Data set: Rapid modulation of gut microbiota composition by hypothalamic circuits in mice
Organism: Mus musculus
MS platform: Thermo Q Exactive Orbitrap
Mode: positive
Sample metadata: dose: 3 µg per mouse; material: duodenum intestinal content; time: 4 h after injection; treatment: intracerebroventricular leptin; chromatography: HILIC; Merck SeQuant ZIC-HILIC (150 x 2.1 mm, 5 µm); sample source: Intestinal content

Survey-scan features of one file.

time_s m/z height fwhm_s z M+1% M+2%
922 123.0552 1.1e6 19 - - -
922 227.1249 1.0e6 109 - - -
922 240.1704 5.3e5 13 - - -
922 114.0994 1.8e5 16 - - -
922 376.2955 1.6e5 276 - - -
922 128.0818 1.5e5 752 - - -
922 188.1393 1.1e5 109 - - -
922 352.2958 9.8e4 302 - - -
922 209.0518 7.5e4 74 - - -
922 170.0410 5.4e4 51 - - -
922 100.0393 4.5e4 77 - - -
922 380.3265 4.5e4 177 - - -
922 124.0240 3.4e4 16 - - -
922 159.1239 3.4e4 42 - - -
922 137.0514 3.2e4 16 - - -
922 293.0744 3.1e4 19 - - -
925 165.0509 7.1e5 61 1 15 17
925 375.2353 1.3e5 16 - - -
925 123.0402 8.8e4 45 - - -
925 200.1029 6.3e4 158 - - -
925 164.0668 3.9e4 35 - - -
925 172.1524 3.9e4 61 - - -
925 228.1222 3.8e4 51 - - -
925 122.0681 3.7e4 51 - - -
925 167.0820 3.7e4 74 - - -
928 114.0696 4.2e5 129 - - -
928 94.0451 1.6e5 51 - - -
928 110.0082 1.0e5 64 - - -
928 416.2614 1.0e5 13 - - -
928 115.0724 7.3e4 164 - - -
928 167.1179 4.2e4 106 - - -
931 317.2180 4.0e5 13 - - -
931 347.2286 2.4e5 16 - - -
931 361.2442 2.0e5 16 - - -
931 90.9766 6.7e4 45 - - -
931 402.2707 5.0e4 19 - - -
931 515.3178 4.1e4 26 - - -
931 103.9553 3.6e4 48 - - -
935 114.0624 5.6e5 45 - - -
935 83.0578 4.5e5 35 - - -
935 152.0360 2.7e5 61 - - -
935 228.1283 9.6e4 168 - - -
935 168.0253 7.5e4 55 - - -
935 194.0593 6.4e4 48 - - -
935 177.9960 4.7e4 29 - - -
935 166.0790 4.4e4 29 - - -
935 190.0975 3.8e4 13 - - -
935 265.0153 3.6e4 29 - - -
938 62.0603 8.4e5 221 - - -
938 723.8567 5.1e4 19 - - -
938 123.0993 5.0e4 13 - - -
938 118.0749 3.4e4 71 - - -
938 85.0761 3.2e4 19 - - -
941 383.2033 2.2e5 22 - - -
941 132.0975 1.6e5 71 - - -
941 105.0740 6.4e4 87 - - -
944 72.0809 1.2e6 87 - - -
944 86.0964 9.1e5 106 - - -
944 150.0764 1.6e5 22 - - -
944 133.0990 9.7e4 45 - - -
944 119.0832 4.9e4 22 - - -
944 90.0589 3.9e4 29 - - -
947 584.3398 8.8e4 13 - - -
947 374.2393 7.5e4 55 - - -
947 381.2128 6.0e4 16 - - -
951 255.1449 1.1e6 13 - - -
951 533.3253 4.4e5 32 - - -
951 388.2547 2.5e5 19 - - -
951 131.1179 2.3e5 45 - - -
951 361.2442 1.8e5 19 - - -
951 180.1019 1.8e5 29 - - -
951 215.1390 1.8e5 13 - - -
951 136.0756 1.6e5 274 - - -
951 121.0841 1.6e5 19 - - -
951 414.2707 1.3e5 16 - - -
951 342.1768 1.2e5 13 - - -
951 196.0968 1.1e5 112 - - -
951 217.1544 9.9e4 13 - - -
951 114.1276 8.9e4 29 - - -
951 371.2395 8.7e4 22 - - -
951 464.2538 7.2e4 13 - - -
951 166.0935 6.5e4 48 - - -
951 213.1233 6.0e4 84 - - -
951 165.0546 5.9e4 39 - - -
951 152.0585 5.7e4 100 - - -
951 128.1432 5.6e4 51 - - -
951 138.0550 5.4e4 205 - - -
951 123.0997 5.3e4 196 - - -
951 126.1278 5.2e4 74 - - -
951 184.1080 4.6e4 96 - - -
951 175.1162 4.5e4 16 - - -
951 189.1022 4.1e4 161 - - -
951 444.2810 3.8e4 22 - - -
951 97.0635 3.7e4 45 - - -
951 175.0866 3.3e4 19 - - -
951 134.0634 3.2e4 22 - - -
951 211.0563 3.2e4 42 - - -
954 121.0648 3.8e5 157 - - -
954 347.2286 2.9e5 16 - - -
954 93.0651 5.9e4 193 - - -
954 181.0719 4.8e4 93 - - -
954 123.9408 3.8e4 38 - - -
954 114.0797 3.7e4 71 - - -
957 123.0552 1.0e6 29 - - -
957 271.1524 5.8e5 13 2 27 -
957 541.2981 3.1e5 13 - - -
957 418.2654 2.7e5 13 - - -
957 107.9669 1.8e5 51 - - -
957 114.0980 1.6e5 51 - - -
957 192.0744 9.2e4 13 - - -
957 209.9460 5.2e4 51 - - -
957 161.0790 4.1e4 132 - - -
957 228.1340 4.1e4 55 - - -
960 141.1134 6.4e5 39 - - -
960 83.0805 1.6e5 23 - - -
960 124.0869 1.6e5 39 - - -
960 633.8350 9.0e4 51 2 73 -
960 435.2341 6.1e4 19 - - -
960 294.2268 4.7e4 23 - - -
960 126.1025 4.0e4 19 - - -
960 150.0914 3.9e4 71 - - -
964 83.0629 3.7e5 42 - - -
964 507.2687 4.5e4 13 - - -
964 214.1185 3.9e4 55 - - -
967 324.1663 1.6e5 16 - - -
967 375.2344 1.5e5 16 - - -
967 156.0660 1.1e5 19 - - -
967 294.2174 1.0e5 13 - - -
967 331.2086 9.7e4 13 - - -
967 167.0925 3.8e4 45 - - -
970 123.0552 1.1e6 13 - - -
970 118.0792 1.0e6 13 1 3 -
970 157.0739 9.6e5 10 1 8 -
970 164.0846 5.6e5 13 - - -
970 311.1457 5.5e5 13 - - -
970 114.0622 4.5e5 90 - - -
970 187.0698 3.3e5 16 - - -
970 333.1275 2.8e5 13 - - -
970 269.1353 2.1e5 13 - - -
970 93.0448 1.8e5 19 - - -
970 320.1571 1.7e5 13 - - -
970 82.0523 1.3e5 16 - - -
970 333.1151 1.2e5 13 - - -
970 224.0515 1.2e5 19 - - -
970 127.0325 1.1e5 299 - - -
970 194.0326 1.1e5 13 - - -
970 75.0553 1.0e5 598 - - -
970 365.0652 9.7e4 13 - - -
970 339.1423 8.5e4 13 - - -
970 149.0743 7.4e4 141 - - -
970 174.1237 7.0e4 32 - - -
970 492.2420 5.8e4 42 - - -
970 138.0662 5.7e4 93 - - -
970 440.2244 5.0e4 35 - - -
970 400.2951 5.0e4 148 - - -
970 107.0604 4.7e4 138 - - -
970 150.1278 3.6e4 64 - - -
970 131.1203 3.1e4 55 - - -
973 79.9898 8.3e5 97 - - -
973 306.1591 4.7e5 16 - - -
973 200.0406 2.6e5 23 - - -
973 317.2180 2.4e5 13 - - -
973 409.2442 2.1e5 13 - - -
973 256.0012 1.4e5 19 - - -
973 114.0345 1.4e5 26 - - -
973 599.8560 1.1e5 13 - - -
973 121.0839 9.1e4 19 - - -
973 216.0143 5.5e4 13 - - -
973 202.1549 4.8e4 241 - - -
973 173.1285 4.5e4 19 - - -
973 154.0974 4.5e4 93 - - -
973 245.1858 4.4e4 67 - - -
973 164.1071 3.5e4 26 - - -
973 144.1383 3.4e4 113 - - -
976 274.2122 2.0e5 16 - - -
976 83.0407 1.5e5 29 - - -
976 349.1901 1.1e5 13 - - -
976 100.0505 3.7e4 100 - - -
980 107.9669 2.6e5 19 - - -
980 345.2241 1.4e5 16 - - -
980 148.9934 7.7e4 35 - - -
980 103.0543 4.1e4 42 - - -
980 226.1548 3.4e4 23 - - -
983 114.0626 4.6e5 131 - - -
983 161.1284 4.0e5 13 - - -
983 253.1292 2.1e5 23 - - -
983 110.0600 1.1e5 23 - - -
983 343.2336 6.5e4 32 - - -
983 457.2764 5.7e4 16 - - -
983 312.1662 5.1e4 39 - - -
983 156.1019 3.6e4 144 - - -
986 347.2285 3.4e5 16 - - -
986 83.0805 1.6e5 67 - - -
986 883.4735 6.8e4 16 - - -
986 214.2528 3.5e4 144 - - -
986 72.0445 3.4e4 16 - - -
989 303.2023 2.3e5 13 - - -
989 358.1844 9.1e4 16 - - -
989 157.1085 4.0e4 35 - - -
993 197.1009 1.1e6 16 1 6 -
